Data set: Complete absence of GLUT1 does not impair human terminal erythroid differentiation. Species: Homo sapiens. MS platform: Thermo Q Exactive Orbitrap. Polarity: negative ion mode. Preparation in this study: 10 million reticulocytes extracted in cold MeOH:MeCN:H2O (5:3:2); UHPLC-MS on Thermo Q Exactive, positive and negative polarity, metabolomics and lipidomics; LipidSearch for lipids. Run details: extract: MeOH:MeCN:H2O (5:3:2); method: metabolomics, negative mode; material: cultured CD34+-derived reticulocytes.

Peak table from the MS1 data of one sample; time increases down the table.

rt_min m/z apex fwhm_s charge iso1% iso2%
0.76 480.870 7.7e3 5 - - -
0.76 580.805 7.3e3 5 - - -
0.76 444.890 6.7e3 7 - - -
0.76 360.927 6.5e3 8 - - -
0.76 428.915 6.4e3 4 - - -
0.76 468.932 6.0e3 6 - - -
0.76 270.892 5.6e3 6 - - -
0.76 618.866 5.4e3 5 - - -
0.76 544.907 5.3e3 7 - - -
0.76 414.900 5.3e3 5 - - -
0.76 402.904 5.2e3 8 - - -
0.76 658.823 5.0e3 6 - - -
0.76 618.841 5.0e3 4 - - -
0.76 526.834 4.9e3 9 - - -
0.76 470.891 4.7e3 7 - - -
0.76 378.134 4.6e3 2 - - -
0.76 474.842 4.5e3 2 - - -
0.76 334.917 4.5e3 8 - - -
0.76 596.864 4.5e3 6 - - -
0.76 730.796 4.5e3 4 - - -
0.76 808.814 4.3e3 3 - - -
0.76 634.816 4.3e3 4 - - -
0.76 314.861 3.8e3 3 - - -
0.76 622.790 3.6e3 2 - - -
0.77 368.940 2.9e4 11 - - -
0.77 318.942 1.5e4 7 - - -
0.77 436.928 1.5e4 9 - - -
0.77 292.940 1.3e4 9 - - -
0.77 522.847 1.2e4 7 - - -
0.77 496.845 1.2e4 7 - - -
0.77 438.943 1.1e4 8 - - -
0.77 412.883 1.0e4 8 - - -
0.77 428.857 9.5e3 8 - - -
0.77 578.848 9.4e3 8 - - -
0.77 268.895 8.0e3 8 - - -
0.77 454.917 8.0e3 8 - - -
0.77 424.928 7.9e3 7 - - -
0.77 494.886 7.1e3 8 - - -
0.77 294.936 5.6e3 7 - - -
0.77 612.838 4.1e3 8 - - -
